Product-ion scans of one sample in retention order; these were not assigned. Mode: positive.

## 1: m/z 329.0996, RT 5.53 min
strong (>30%): 131.049
medium (5-30%): 163.040 103.054 132.052 135.040 77.048
weak (<5%): 81.070 147.077 107.049 83.089 133.054

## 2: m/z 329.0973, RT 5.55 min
strong (>30%): 131.050
medium (5-30%): 103.054 163.041 135.042 132.055

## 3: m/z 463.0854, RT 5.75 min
strong (>30%): 287.058
medium (5-30%): 288.054 169.087 167.069 267.184
weak (<5%): 201.076 165.086

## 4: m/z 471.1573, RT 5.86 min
strong (>30%): 163.040 85.028
medium (5-30%): 71.049 129.055 325.095 164.045 147.065

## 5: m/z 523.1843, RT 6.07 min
strong (>30%): 177.055
medium (5-30%): 339.107 147.045 178.061 321.098
weak (<5%): 149.058 135.042

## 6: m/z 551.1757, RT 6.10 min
strong (>30%): 177.054
medium (5-30%): 178.060 339.107 321.092

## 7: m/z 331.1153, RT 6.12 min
strong (>30%): 131.050
medium (5-30%): 103.055 132.052 137.057 81.070
weak (<5%): 109.061

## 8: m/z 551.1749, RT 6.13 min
strong (>30%): 177.054
medium (5-30%): 178.058 339.106

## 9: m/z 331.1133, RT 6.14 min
strong (>30%): 131.050
medium (5-30%): 103.056 132.056 137.059 81.070
weak (<5%): 79.055

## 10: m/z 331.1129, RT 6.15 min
strong (>30%): 131.050
medium (5-30%): 132.053 103.054 91.056
weak (<5%): 109.063 137.061 81.069

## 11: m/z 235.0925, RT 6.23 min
strong (>30%): 175.077 187.075 160.055
medium (5-30%): 115.060 176.081 188.077 161.050 137.062 172.048 157.067 144.059 155.052 129.073 143.053 189.079 116.059

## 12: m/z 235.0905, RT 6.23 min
strong (>30%): 175.076 187.074 160.053 143.051
medium (5-30%): 172.048 115.055 176.076 129.069 144.059 116.062 188.076 187.142
weak (<5%): 117.073 159.041

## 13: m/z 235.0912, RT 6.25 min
strong (>30%): 175.075 160.053 187.075
medium (5-30%): 115.055 143.050 129.071 176.082 144.062 172.051 188.080 132.053
weak (<5%): 116.056 161.057 173.059

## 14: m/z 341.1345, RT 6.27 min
strong (>30%): 137.061 291.105
medium (5-30%): 270.090 175.075 239.069 271.097 189.090 187.078 259.077 263.104 279.118 248.083 231.080 323.122 293.089 297.114 256.078 157.063 177.059 265.073 308.104 292.106 296.104 151.073 251.114 138.068 240.074 280.104

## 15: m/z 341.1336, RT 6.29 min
strong (>30%): 137.059 291.102
medium (5-30%): 187.078 270.092 279.097 263.114 251.104 175.076 239.074 157.067 271.097 231.079 296.107 248.079 189.093 283.099 293.101 323.128 276.079 211.075 129.069 138.064 217.083 177.058 259.081 145.025 247.072 292.109

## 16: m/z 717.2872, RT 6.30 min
strong (>30%): 235.097 175.076 205.087 137.059
medium (5-30%): 341.138 187.077 236.098 323.127 342.146 206.092 189.089 217.083 324.137 311.129 341.245 291.096
weak (<5%): 271.095 176.086 111.041 153.054

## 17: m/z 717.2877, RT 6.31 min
strong (>30%): 235.097 175.075 205.088 137.059
medium (5-30%): 341.139 189.088 342.141 236.099 187.077 323.128 206.089 138.062 271.100 217.086 176.077 311.146
weak (<5%): 153.054

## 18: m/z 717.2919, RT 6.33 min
strong (>30%): 235.098 175.074 205.088 137.060 341.135
medium (5-30%): 189.092 236.096 311.120 323.126 342.150 176.078 206.090 161.062 217.085 187.075
weak (<5%): 153.057 311.172

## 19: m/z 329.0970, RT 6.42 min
strong (>30%): 131.049
medium (5-30%): 103.055 135.043 132.053 163.041 107.048 181.052

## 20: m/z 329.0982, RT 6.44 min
strong (>30%): 131.050
medium (5-30%): 103.055 135.045 132.053 107.048
weak (<5%): 163.041

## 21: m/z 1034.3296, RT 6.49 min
strong (>30%): 329.106 526.188 347.111 509.164
medium (5-30%): 181.049 527.188 330.104 163.040 348.112 510.187 473.141 331.157 131.044 311.089 182.080 199.049 491.149 528.219
weak (<5%): 331.107

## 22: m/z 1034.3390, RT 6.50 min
strong (>30%): 329.101 526.188 347.112 509.167
medium (5-30%): 527.187 330.109 509.228 181.050 348.112 510.167 131.053 163.037 527.286 473.141 525.184 199.062 526.357

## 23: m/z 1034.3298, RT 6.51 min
strong (>30%): 329.100 526.188 347.114 509.162
medium (5-30%): 181.049 527.195 311.088 330.104 348.115 510.162 528.197 474.135
weak (<5%): 349.169 199.053

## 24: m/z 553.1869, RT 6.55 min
strong (>30%): 177.055
medium (5-30%): 339.100 178.061 179.076
weak (<5%): 321.095

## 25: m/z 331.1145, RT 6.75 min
strong (>30%): 131.050
medium (5-30%): 109.064 103.057 132.053 91.054 81.073 95.051
weak (<5%): 147.053 133.057 149.060 163.040 137.056

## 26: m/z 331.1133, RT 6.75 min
strong (>30%): 131.050
medium (5-30%): 103.054 132.052 109.066 81.068 119.051 137.064 91.055
weak (<5%): 165.052 69.033

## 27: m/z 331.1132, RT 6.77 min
strong (>30%): 131.050
medium (5-30%): 103.056 132.053 109.065 81.069 91.053 119.050 137.061 165.054
weak (<5%): 79.053

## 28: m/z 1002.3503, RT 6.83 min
strong (>30%): 331.119 313.110
medium (5-30%): 493.164 332.122 165.053 510.197 131.051 314.113 183.066 494.198 511.203

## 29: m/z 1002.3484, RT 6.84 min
strong (>30%): 331.117 313.107
medium (5-30%): 332.118 131.048 493.167 314.107 165.056 333.121 475.165 510.214 183.067
weak (<5%): 293.076 149.065 494.206

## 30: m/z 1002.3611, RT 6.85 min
strong (>30%): 331.118 313.103
medium (5-30%): 332.124 493.172 131.049 314.113 494.182 315.126 183.073
weak (<5%): 165.053 510.176

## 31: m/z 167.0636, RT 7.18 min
strong (>30%): 77.038 91.054 93.070
medium (5-30%): 81.033 78.046 94.073 95.052 121.063 107.051 79.052 105.044
weak (<5%): 95.014

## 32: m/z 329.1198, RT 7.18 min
strong (>30%): 167.072 121.066 149.059 131.049
medium (5-30%): 93.069 168.074 85.029 91.053 122.068 95.077 69.033 150.065 111.079

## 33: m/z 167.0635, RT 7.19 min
strong (>30%): 77.038 91.054 93.069
medium (5-30%): 121.065 81.034 79.052 95.051 78.048 81.068 105.046 103.054
weak (<5%): 107.050 67.054

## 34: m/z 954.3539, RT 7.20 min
strong (>30%): 329.123 167.071 486.198
medium (5-30%): 330.125 271.097 168.072 149.063 487.211 331.123
weak (<5%): 469.164 329.256

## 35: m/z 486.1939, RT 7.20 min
strong (>30%): 167.070
medium (5-30%): 149.060 168.074
weak (<5%): 121.066 93.069

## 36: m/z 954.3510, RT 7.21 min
strong (>30%): 329.122 167.072
medium (5-30%): 486.196 330.128 487.210 168.073 271.094
weak (<5%): 149.062

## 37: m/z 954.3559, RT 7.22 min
strong (>30%): 329.125 167.071
medium (5-30%): 486.197 330.130 271.102 487.196

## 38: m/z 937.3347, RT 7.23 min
strong (>30%): 167.071 329.123
medium (5-30%): 149.060 271.098 330.127 168.074

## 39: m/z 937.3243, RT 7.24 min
strong (>30%): 167.070 329.124
medium (5-30%): 149.061 271.094 168.073 330.128
weak (<5%): 491.182

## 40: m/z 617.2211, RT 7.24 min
strong (>30%): 149.061 167.070
medium (5-30%): 121.067 150.063 168.071 93.067 311.115
weak (<5%): 148.108

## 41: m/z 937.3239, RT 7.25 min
strong (>30%): 167.070 329.123
medium (5-30%): 149.059 168.075 330.128 271.099 491.169
weak (<5%): 311.121

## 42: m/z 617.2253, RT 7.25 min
strong (>30%): 149.062 167.068
medium (5-30%): 150.063 311.135 121.066 168.080 167.156 93.071 193.106
weak (<5%): 148.089

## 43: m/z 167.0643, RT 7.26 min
strong (>30%): 77.039 91.054 93.070
medium (5-30%): 95.049 81.032 121.068 79.052 105.045 103.055 78.046 94.071 92.058

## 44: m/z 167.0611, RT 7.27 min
strong (>30%): 77.038 91.054 93.071
medium (5-30%): 81.032 121.064 95.048 79.054 105.045 92.061 78.045 149.060 94.073 95.013 103.056
weak (<5%): 67.055 131.051 107.051

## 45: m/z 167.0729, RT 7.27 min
strong (>30%): 91.055 77.038 93.070
medium (5-30%): 81.033 105.044 79.052 121.064 95.051 92.059 65.038 78.045 94.068
weak (<5%): 131.049 93.030

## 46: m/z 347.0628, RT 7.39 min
strong (>30%): 131.050
medium (5-30%): 163.039 181.005 132.053 103.055

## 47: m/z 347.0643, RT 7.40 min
strong (>30%): 131.049
medium (5-30%): 163.038 181.006 103.054 132.053

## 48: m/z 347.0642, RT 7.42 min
strong (>30%): 131.049
medium (5-30%): 163.039 181.007 103.054 132.053

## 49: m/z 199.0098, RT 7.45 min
strong (>30%): 79.054 118.040 77.038 125.015 107.050 89.038
medium (5-30%): 127.011 135.044 99.001 153.010 90.046 105.044 163.045 145.027 154.992 80.058 108.055 91.057 95.052 126.019 152.003 119.044 65.039 117.032 100.997 78.042 81.059
weak (<5%): 81.036

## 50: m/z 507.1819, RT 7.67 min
strong (>30%): 177.056
medium (5-30%): 339.107 178.055 340.136 131.055
weak (<5%): 195.064

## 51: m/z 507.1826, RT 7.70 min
strong (>30%): 177.055
medium (5-30%): 339.107 178.060 145.028 131.052

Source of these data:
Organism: Leucophyllum zygophyllum
Acquired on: micrOTOF-Q II
This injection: material: leaf extract; setting: non-Australian; phylogenetic clade: o
Data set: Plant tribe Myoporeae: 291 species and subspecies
